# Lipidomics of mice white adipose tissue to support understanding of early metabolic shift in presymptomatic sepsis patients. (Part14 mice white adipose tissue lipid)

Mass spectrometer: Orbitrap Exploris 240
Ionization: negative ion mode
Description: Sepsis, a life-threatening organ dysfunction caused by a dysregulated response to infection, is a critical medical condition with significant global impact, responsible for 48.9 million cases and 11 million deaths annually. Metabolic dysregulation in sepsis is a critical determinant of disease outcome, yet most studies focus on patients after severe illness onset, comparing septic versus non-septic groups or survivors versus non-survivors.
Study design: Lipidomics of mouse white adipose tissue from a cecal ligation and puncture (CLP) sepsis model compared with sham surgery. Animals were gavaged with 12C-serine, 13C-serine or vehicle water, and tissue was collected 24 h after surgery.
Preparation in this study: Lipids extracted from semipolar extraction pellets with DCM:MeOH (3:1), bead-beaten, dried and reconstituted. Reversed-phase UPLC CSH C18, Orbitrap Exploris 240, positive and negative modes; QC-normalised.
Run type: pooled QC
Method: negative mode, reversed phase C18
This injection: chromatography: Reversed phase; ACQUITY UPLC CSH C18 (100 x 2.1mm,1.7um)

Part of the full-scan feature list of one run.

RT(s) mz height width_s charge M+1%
857 1241.141 3.1e5 5 - -
858 1161.164 2.8e6 7 1 52
858 893.155 2.7e6 7 1 80
858 1363.209 1.0e6 6 - -
858 1419.150 4.8e5 5 - -
858 1283.192 4.6e5 11 1 95
858 1473.347 3.9e5 5 - -
858 803.105 1.0e6 9 1 78
858 1143.206 9.7e5 4 1 106
858 1360.186 3.3e5 13 - -
858 938.685 3.2e5 4 1 80
859 1257.287 1.0e6 5 1 114
859 1258.150 8.0e5 4 1 76
859 1288.248 5.0e5 3 1 77
859 311.169 4.8e5 125 - -
859 1185.325 4.3e5 3 1 92
859 879.135 3.3e5 6 1 41
859 1481.143 3.3e5 7 1 121
860 749.587 1.2e6 4 1 55
860 1270.179 6.5e5 3 1 63
860 1277.209 6.3e5 5 1 118
860 1276.212 5.0e5 5 - -
860 1256.148 3.5e5 3 1 96
860 1286.241 3.4e5 3 1 92
861 1357.188 2.2e6 18 - -
861 1307.276 1.5e6 4 1 110
862 1424.172 8.5e5 11 - -
862 710.631 2.0e6 4 1 48
862 1345.160 1.0e6 7 - -
862 1421.169 6.8e5 10 1 140
862 700.601 5.4e5 4 1 58
862 1343.160 4.9e5 8 - -
862 1426.172 4.8e5 7 - -
862 1374.161 3.4e5 14 - -
863 1347.159 6.6e5 7 1 56
864 1383.284 4.2e5 7 1 128
864 682.591 1.0e6 3 1 55
864 712.601 6.5e5 3 1 50
864 206.973 6.2e5 12 - -
864 1425.171 6.1e5 10 - -
